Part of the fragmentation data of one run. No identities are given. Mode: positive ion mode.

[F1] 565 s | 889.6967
576.5052 26
589.4783 48
590.4833 100
591.4929 34
592.4988 66
601.5156 30
602.5213 62
604.5359 18
615.4969 22
616.5020 57
804.6167 19
829.6279 29
831.6340 15
872.7403 86

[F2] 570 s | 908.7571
184.0732 9
313.2720 9
339.2883 6
587.4650 19
589.4789 6
595.4676 5
597.4835 91
599.5004 100
601.5175 9
623.5015 21
625.5131 24
649.5157 13
873.6882 6
891.7064 57

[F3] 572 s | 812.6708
161.1318 2
184.0723 4
197.0796 1
501.3906 1
513.3926 4
515.4071 8
525.3908 11
527.4036 6
589.5167 44
591.5366 1
601.5130 1
794.7208 1
795.6357 1
812.6664 100

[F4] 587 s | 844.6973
545.4513 28
546.4554 56
547.4633 87
548.4720 72
549.4771 73
572.4724 37
573.4783 50
574.4896 16
575.4915 17
598.4871 36
599.4920 53
600.5017 14
601.5086 22
827.6983 100

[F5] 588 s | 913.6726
339.2889 2
599.4974 3
600.5034 6
601.5164 67
602.5193 100
603.5328 12
604.5342 24
613.4805 4
614.4839 8
615.4943 3
616.4990 5
878.7266 4
896.7382 53
910.8523 2

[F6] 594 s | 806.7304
184.0725 29
506.4255 24
507.4342 100
508.4465 16
509.4512 18
532.4446 17
533.4446 25
575.5009 21
576.5020 31
577.5090 60
603.5307 51
604.5325 35
605.5417 69
788.7816 16

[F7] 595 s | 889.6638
88.1130 13
339.2875 5
574.4866 4
575.4982 23
576.5040 45
577.5147 10
578.5201 18
589.4813 7
590.4823 14
601.5149 45
602.5187 99
603.5315 48
604.5345 100
872.7354 26

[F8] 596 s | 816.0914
124.9964 4
184.0719 100
185.0779 3
575.4979 9
575.5227 8
577.5177 12
591.5486 4
592.5383 4
758.5577 3
797.6745 5

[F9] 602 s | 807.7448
508.4420 36
509.4552 47
510.4577 90
522.4578 30
533.4543 35
534.4562 68
535.4700 36
536.4730 67
547.4705 49
548.4760 100
550.4908 24
561.4853 35
562.4900 76
576.5057 35

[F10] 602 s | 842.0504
184.0731 27
524.4835 10
543.4316 37
549.4691 10
551.4883 26
552.5013 39
553.5066 100
554.5048 79
567.4999 10
575.5076 10
601.5184 7
618.5482 20
823.7388 8
839.4512 13

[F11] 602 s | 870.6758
261.2202 14
263.2354 9
311.2570 5
337.2725 8
547.4686 6
571.4685 48
573.4829 92
575.4981 67
597.4833 59
599.4982 78
601.5136 24
835.7139 22
853.7220 100
867.9737 9

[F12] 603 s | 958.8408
88.1116 3
369.3548 2
599.4969 2
613.5125 3
649.5245 3
663.4551 2
875.6784 2
875.7175 2
876.7110 100
900.6768 3
900.6985 6
900.7407 4
941.7374 3
941.7925 2

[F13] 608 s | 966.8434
88.1130 10
575.4990 11
577.5165 7
603.5321 1
625.5076 1
651.5356 1
653.5449 2
655.5661 2
657.5808 1
679.5536 1
902.7156 1
949.7772 4
966.8329 100

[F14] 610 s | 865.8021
88.1124 8
549.4894 8
550.4885 20
551.5003 48
552.5020 100
577.5176 44
578.5184 91
579.5357 17
580.5309 39
587.4832 4
591.5009 12
592.5043 8
606.5532 14
848.7406 34

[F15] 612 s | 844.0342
184.0754 100
237.2328 9
544.5355 29
545.4614 29
547.4707 29
575.5402 15
577.5227 15
578.5244 96
825.8381 35
826.6758 53
827.7252 35

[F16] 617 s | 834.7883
263.2364 3
535.4699 59
537.4855 83
547.4693 13
549.4854 39
561.4852 100
563.5011 59
575.5005 93
577.5155 15
589.5161 21
591.5331 3
603.5322 3
817.7225 7
832.0831 3

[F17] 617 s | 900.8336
575.5010 9
576.5049 16
577.5084 16
599.5010 31
600.5046 74
601.5089 87
602.5188 80
603.5231 85
604.5361 30
605.5382 31
626.5208 15
627.5252 20
865.7513 16
883.7614 100

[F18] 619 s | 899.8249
575.5009 27
576.5046 43
577.5161 23
578.5193 40
599.5008 55
600.5031 85
601.5159 55
602.5187 84
603.5312 33
604.5340 60
625.5159 27
626.5198 53
864.7479 19
882.7579 100

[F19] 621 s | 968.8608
88.1129 13
577.5167 24
625.5133 1
657.5945 1
659.5898 1
695.5523 1
951.7982 5
968.8505 100

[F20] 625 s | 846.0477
184.0765 31
264.2619 19
547.4591 20
547.4888 20
548.4816 61
550.4899 14
551.5136 27
571.4689 14
573.5120 14
574.4952 35
575.4937 21
577.5311 14
758.5703 100
828.8826 33

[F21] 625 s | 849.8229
263.2368 3
313.2734 3
549.4866 39
550.4897 58
551.5013 44
552.5045 64
575.5010 71
576.5047 100
577.5167 28
578.5195 49
603.5323 6
604.5371 15
832.7443 9
847.0593 4

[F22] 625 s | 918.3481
611.8773 1
611.9319 2
612.8832 28
613.8886 100
614.8967 28
615.8953 2
915.4172 2
918.3465 80

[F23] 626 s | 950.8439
313.2527 14
339.2840 12
575.5009 31
577.5153 36
601.5175 29
603.5324 63
625.5176 11
627.5334 9
629.5466 37
649.5162 17
651.5330 97
653.5485 46
677.5493 42
933.7855 100

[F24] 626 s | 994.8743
88.1131 10
603.5288 3
605.5502 15
629.5328 1
695.5707 1
959.8038 1
977.7877 2
977.8146 2
977.8536 1
991.7024 1
994.8612 100

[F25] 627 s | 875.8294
263.2366 12
265.2520 6
313.2733 6
575.4992 74
576.5030 88
577.5141 69
578.5177 88
601.5146 77
602.5187 100
603.5355 16
604.5319 30
840.7484 11
858.7571 59
872.9938 9

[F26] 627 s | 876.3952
263.2364 4
265.2510 3
575.5009 48
576.5042 91
577.5115 65
578.5189 85
579.5228 32
601.5168 46
602.5197 100
603.5242 42
604.5350 10
605.5385 4
858.7606 13
859.7628 13

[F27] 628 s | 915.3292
59.0628 1
609.8619 7
610.8696 56
611.8759 59
612.8818 40
613.8876 17
614.8928 3
896.8616 1
912.4062 1
915.3275 100

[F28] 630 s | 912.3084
591.5333 15
607.8520 19
608.8594 20
609.8640 20
610.8674 15
611.8771 9
612.8836 5
613.5162 5
613.8899 3
614.6160 3
625.5234 3
894.8630 18
895.7654 4
912.3124 100

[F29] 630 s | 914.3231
591.5313 2
592.5370 3
593.5380 1
608.8604 3
609.8641 27
610.8706 32
611.8778 23
612.8837 14
613.8892 6
614.5247 1
615.6241 1
895.8582 8
896.8610 2
914.3248 100

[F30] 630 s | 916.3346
610.8699 4
611.8777 47
612.8851 42
613.8907 17
614.8913 2
897.8759 1
913.4164 1
916.3372 100

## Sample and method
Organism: Homo sapiens
This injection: time: 12 months; treatment: subcutaneous leptin; clinical group: fatty liver disease (NAFLD); material: serum; method: positive mode QTOF
Dataset: Metabolomics Workbench ST000677 - GNPS - Nonalcoholic steatohepatitis (NASH) changes with S.Q. Leptin administrations
